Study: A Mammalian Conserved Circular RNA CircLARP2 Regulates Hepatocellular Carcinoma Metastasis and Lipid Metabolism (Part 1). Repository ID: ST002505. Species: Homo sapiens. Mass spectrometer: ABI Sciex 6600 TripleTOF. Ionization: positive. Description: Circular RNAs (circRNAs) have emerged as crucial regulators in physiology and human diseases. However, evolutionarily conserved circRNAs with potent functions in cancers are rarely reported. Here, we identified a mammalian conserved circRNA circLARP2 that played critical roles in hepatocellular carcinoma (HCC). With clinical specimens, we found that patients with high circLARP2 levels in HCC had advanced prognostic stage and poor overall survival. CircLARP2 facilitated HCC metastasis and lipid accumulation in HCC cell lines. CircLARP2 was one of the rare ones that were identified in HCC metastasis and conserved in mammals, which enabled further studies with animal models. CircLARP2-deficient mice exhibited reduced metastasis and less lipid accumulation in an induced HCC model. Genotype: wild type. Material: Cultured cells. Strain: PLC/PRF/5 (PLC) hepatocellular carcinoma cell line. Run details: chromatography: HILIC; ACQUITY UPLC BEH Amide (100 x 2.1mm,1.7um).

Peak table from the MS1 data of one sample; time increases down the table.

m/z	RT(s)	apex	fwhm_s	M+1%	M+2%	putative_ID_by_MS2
886.7839	1032	5.1e7	8	63	-	TG 53:4, C56H100O6 [M+NH4]+
951.8181	1032	4.5e7	18	-	-
903.7405	1032	2.8e7	5	57	-
929.7552	1032	2.6e7	5	61	22
827.7087	1033	3.7e7	6	58	25	C51H96O6 [M+Na]+
853.7241	1034	9.4e7	9	60	17	C53H98O6 [M+Na]+
848.7680	1035	2.5e9	7	59	22	TG 50:2, C53H98O6 [M+NH4]+
822.7526	1035	1.1e9	6	59	19	TG 48:1, C51H96O6 [M+NH4]+
549.4868	1035	8.0e8	6	38	-
575.5023	1035	6.6e8	7	43	-
577.5181	1035	4.5e8	7	42	8
603.5336	1035	3.5e8	7	44	10	C39H71O4+
523.4713	1035	2.1e8	6	35	8	C33H63O4+
796.7373	1035	1.5e8	6	52	17	TG 46:0, C49H94O6 [M+NH4]+
874.7836	1037	1.5e9	9	60	-
551.5025	1037	1.0e8	7	37	8
601.5179	1039	1.5e8	6	44	-
900.7994	1040	5.2e8	8	62	-
879.7397	1040	7.2e7	12	59	21
905.7553	1042	4.3e7	7	53	20
928.8294	1042	9.2e7	8	60	-
1079.9436	1043	2.9e7	7	76	32
1053.9281	1043	2.7e7	5	75	28
926.8152	1044	1.3e8	12	74	-	TG 56:5, C59H104O6 [M+NH4]+
954.8421	1044	3.2e7	11	50	21
916.8298	1044	5.9e7	9	62	-
563.5025	1045	1.9e8	6	37	9	C36H67O4+
589.5180	1045	1.7e8	6	38	-	C38H69O4+
867.7395	1045	8.1e7	7	61	21
893.7550	1045	4.5e7	7	70	20	C56H102O6 [M+Na]+
841.7240	1045	3.7e7	6	54	-
932.8092	1045	3.0e7	6	71	-
535.5077	1045	2.9e7	7	41	-
591.5328	1045	2.9e7	7	35	9
862.7838	1046	7.9e8	6	60	23
888.7994	1046	4.6e8	7	63	-	TG 53:3, C56H102O6 [M+NH4]+
836.7684	1046	3.4e8	6	57	18	TG 49:1, C52H98O6 [M+NH4]+
649.5178	1046	9.1e7	5	50	-
906.7918	1046	8.2e7	5	68	-
810.7530	1046	4.7e7	7	52	18
369.3508	1046	8.6e8	6	30	4	C27H45+
623.5023	1046	4.6e7	5	41	-
537.4870	1046	4.3e7	7	40	8
640.6016	1046	4.2e7	5	54	13	CE 16:1, C43H74O2 [M+NH4]+
880.7762	1046	3.2e7	5	63	-
1263.1701	1047	4.2e7	5	94	45	C86H152NO4+
645.5569	1047	4.0e7	6	51	12
1237.1546	1047	2.7e7	4	94	51
952.8306	1047	8.4e7	9	69	-	TG 58:6, C61H106O6 [M+NH4]+
978.8464	1048	5.9e7	7	69	36	TG 60:7, C63H108O6 [M+NH4]+
666.6172	1049	4.3e7	4	45	14	CE 18:2, C45H76O2 [M+NH4]+
671.5725	1049	7.0e7	3	50	12
914.8148	1050	7.0e7	7	64	-	TG 55:4, C58H104O6 [M+NH4]+
908.8099	1051	9.2e7	4	74	30
563.5388	1051	4.8e7	4	43	10
882.7932	1051	3.1e7	4	74	-
936.8349	1051	2.4e7	4	60	-
934.8194	1051	2.3e7	10	71	-	C61H108NO5+
881.7550	1051	9.1e7	11	-	-	C55H102O6 [M+Na]+
907.7704	1051	8.6e7	4	-	-	C57H104NaO6+
651.5335	1051	2.3e7	4	50	-
537.5235	1051	2.3e7	4	42	-
930.8453	1053	1.8e8	11	64	26
902.8147	1053	2.3e9	7	66	-	TG 54:3, C57H104O6 [M+NH4]+
603.5334	1053	1.3e9	7	44	11
960.8934	1053	2.5e7	8	65	24
876.7991	1054	4.0e9	7	61	21	TG 52:2, C55H102O6 [M+NH4]+
577.5179	1054	1.5e9	7	41	10	C37H69O4+
1735.5672	1054	2.5e7	5	94	59
859.7717	1054	2.4e7	6	60	35
850.7837	1055	1.6e9	6	60	19
551.5025	1056	3.5e8	6	38	8	C35H67O4+
824.7684	1056	2.1e8	6	60	16
882.7569	1058	4.2e7	6	37	-
855.7403	1058	3.2e7	11	60	-
928.8308	1059	2.2e8	7	67	-	TG 56:4, C59H106O6 [M+NH4]+
549.4867	1059	7.3e7	12	42	-	C35H65O4+
908.7687	1059	2.7e7	5	38	-
369.3508	1059	2.6e8	4	32	4	C27H45+
575.5023	1059	9.7e7	11	42	-
744.6636	1059	7.1e7	5	56	13	CE 24:5, C51H82O2 [M+NH4]+
601.5179	1059	4.5e7	6	36	-	C39H69O4+
629.5488	1059	4.3e7	7	50	-	C41H73O4+
832.7736	1059	3.4e7	5	58	-	C53H98O5 [M+NH4]+
910.8210	1059	3.3e7	11	61	-	C59H104O5 [M+NH4]+
858.7895	1059	2.8e7	4	64	-	C55H100O5 [M+NH4]+
884.8044	1059	2.7e7	7	65	-
749.6187	1059	2.5e7	3	45	-
954.8466	1061	7.2e7	7	66	-	TG 58:5, C61H108O6 [M+NH4]+
770.6792	1061	4.0e7	4	57	14
617.5492	1062	1.1e8	5	49	12
895.7705	1062	5.1e7	7	60	21	C56H104O6 [M+Na]+
890.8149	1063	7.8e8	6	64	27	TG 53:2, C56H104O6 [M+NH4]+
916.8307	1063	4.3e8	5	66	-	TG 55:3, C58H106O6 [M+NH4]+
864.7992	1063	3.7e8	7	61	22	TG 51:1, C54H102O6 [M+NH4]+
563.5389	1063	2.1e8	6	39	9
591.5338	1063	1.7e8	7	40	9
834.7893	1063	1.5e8	7	60	-	C53H100O5 [M+NH4]+
561.5232	1063	1.1e8	7	41	-
589.5543	1063	7.7e7	7	41	-
944.8608	1063	6.2e7	6	62	-
838.7824	1063	4.9e7	8	64	17	TG 49:0, C52H100O6 [M+NH4]+
565.5182	1063	4.8e7	8	38	9	C36H69O4+
980.8621	1063	3.9e7	8	77	-	TG 60:6, C63H110O6 [M+NH4]+
936.8361	1063	3.8e7	8	59	-
921.7853	1063	3.2e7	7	59	15
1006.8774	1063	2.4e7	7	69	47	TG 62:7, C65H112O6 [M+NH4]+
817.7632	1063	2.3e7	6	50	19	C53H101O5+
535.5076	1063	1.7e8	6	38	-
808.7738	1063	1.0e8	6	52	20	TG O-48:1, C51H98O5 [M+NH4]+
509.4921	1063	5.6e7	6	35	9
862.8200	1063	5.1e7	6	56	-
934.8244	1063	3.5e7	5	73	-
649.5178	1063	2.3e7	6	50	-
860.8048	1065	6.1e7	7	66	-	C55H102O5 [M+NH4]+
942.8463	1065	5.0e7	6	63	-	TG 57:4, C60H108O6 [M+NH4]+
839.7442	1065	3.7e7	7	65	19
589.5182	1065	2.7e7	7	44	-
537.5236	1065	1.0e8	6	38	8
813.7291	1065	3.0e7	6	61	14
587.5388	1065	2.8e7	6	39	-
563.5037	1066	2.3e7	8	-	-	C36H68O5 [M+H-H2O]+
673.5881	1067	7.1e7	4	50	13	C45H78O2 [M+Na]+
959.8806	1068	3.2e7	9	-	-
930.8464	1068	6.3e8	8	67	33
369.3508	1069	3.5e9	6	30	4
1319.2329	1069	2.7e8	5	99	49
668.6328	1069	2.4e8	6	53	13	CE 18:1, C45H78O2 [M+NH4]+
631.5649	1069	2.1e8	8	46	12	C41H75O4+
1019.9502	1069	8.0e7	6	83	33
243.2104	1069	5.4e7	6	19	-	C18H27+
215.1791	1069	3.8e7	6	21	-	C16H23+
287.2727	1069	3.4e7	6	25	-
259.2416	1069	3.2e7	6	20	-
229.1947	1069	2.6e7	6	16	-	C17H25+
1293.2170	1070	8.5e7	5	103	47
257.2259	1070	4.1e7	6	23	-	C19H29+
273.2571	1070	2.3e7	6	26	-	C20H33+
904.8305	1071	1.5e9	6	65	24	TG 54:2, C57H106O6 [M+NH4]+
878.8150	1071	9.8e8	5	62	22	TG 52:1, C55H104O6 [M+NH4]+
605.5492	1071	4.3e8	6	43	12
549.5231	1071	3.3e7	5	40	-
852.7997	1072	2.3e8	5	59	20
579.5338	1072	1.8e8	5	43	10
956.8623	1072	1.0e8	7	68	-	TG 58:4, C61H110O6 [M+NH4]+
603.5336	1073	2.7e8	8	47	-	C39H71O4+
577.5180	1074	3.3e8	12	41	-	C37H69O4+
909.7866	1074	6.3e7	8	55	16	C57H106NaO6+
886.8205	1074	4.3e7	6	59	-	C57H108NO5+
883.7712	1074	4.3e7	6	57	22	C55H104O6 [M+Na]+
935.8020	1074	2.6e7	10	69	21
860.8048	1074	1.2e8	4	61	-	C55H102O5 [M+NH4]+
834.7893	1074	8.2e7	4	57	-
982.8779	1074	2.9e7	5	68	-	C63H112O6 [M+NH4]+
746.6794	1074	2.4e7	4	66	19	CE 24:4, C51H84O2 [M+NH4]+
383.3665	1076	2.6e7	4	32	-
918.8463	1077	2.3e8	5	65	25	TG 55:2, C58H108O6 [M+NH4]+
944.8622	1077	1.3e8	5	66	39	TG 57:3, C60H110O6 [M+NH4]+
589.5543	1078	5.6e8	5	44	12
892.8282	1078	1.1e8	7	66	22	TG 53:1, C56H106O6 [M+NH4]+
890.8515	1078	1.0e8	5	61	-
867.7762	1078	8.8e7	6	66	23
888.8360	1078	7.8e7	6	64	-	C57H106O5 [M+NH4]+
619.5650	1078	3.9e7	5	49	12	C40H75O4+
862.8203	1078	4.6e8	5	63	-	C55H104O5 [M+NH4]+
845.7942	1078	6.4e7	5	63	21
563.5388	1079	1.3e9	5	42	9
836.8048	1079	4.5e8	5	61	23	C53H102O5 [M+NH4]+
551.5026	1079	8.5e7	12	43	9	C35H67O4+
819.7785	1079	6.7e7	6	63	22	C53H102O5 [M+H]+
537.5232	1079	6.2e8	5	40	7
841.7604	1079	1.0e8	6	58	20
810.7894	1079	9.7e7	5	57	16	TG O-48:0, C51H100O5 [M+NH4]+
815.7447	1080	2.7e7	5	56	19
958.8773	1084	5.7e8	5	72	-	TG 58:3, C61H112O6 [M+NH4]+
986.9066	1084	1.0e8	5	58	24
963.8335	1084	4.5e7	5	65	22	C61H112NaO6+
932.8616	1084	8.5e8	5	66	28	TG 56:2, C59H110O6 [M+NH4]+
984.8935	1084	1.2e8	5	77	-	TG 60:4, C63H114O6 [M+NH4]+
659.5960	1084	1.1e8	5	45	17
631.5648	1084	6.1e7	9	-	-	C41H75O4+
906.8461	1085	5.4e8	5	65	24	TG 54:1, C57H108O6 [M+NH4]+
633.5804	1085	1.5e8	5	46	11
605.5493	1085	1.1e8	7	41	-
937.8177	1085	7.2e7	5	62	19
911.8021	1085	4.5e7	5	64	20
850.8211	1085	4.3e7	6	66	29
876.8364	1085	3.2e7	5	60	-
880.8306	1086	1.4e8	5	61	18	TG 52:0, C55H106O6 [M+NH4]+
577.5545	1086	7.6e7	5	42	8
607.5649	1086	7.1e7	5	46	10
579.5343	1086	4.8e7	6	45	11
551.5390	1087	4.4e7	7	43	9	C36H71O3+
632.5683	1087	2.7e7	9	-	-
1375.2955	1087	4.7e7	5	113	59
701.6192	1088	5.9e7	6	55	15
369.3508	1089	1.1e9	5	30	4
696.6640	1089	6.7e7	5	53	16	CE 20:1, C47H82O2 [M+NH4]+
1349.2800	1089	2.8e7	5	109	61
946.8777	1091	8.8e7	5	64	27	TG 57:2, C60H112O6 [M+NH4]+
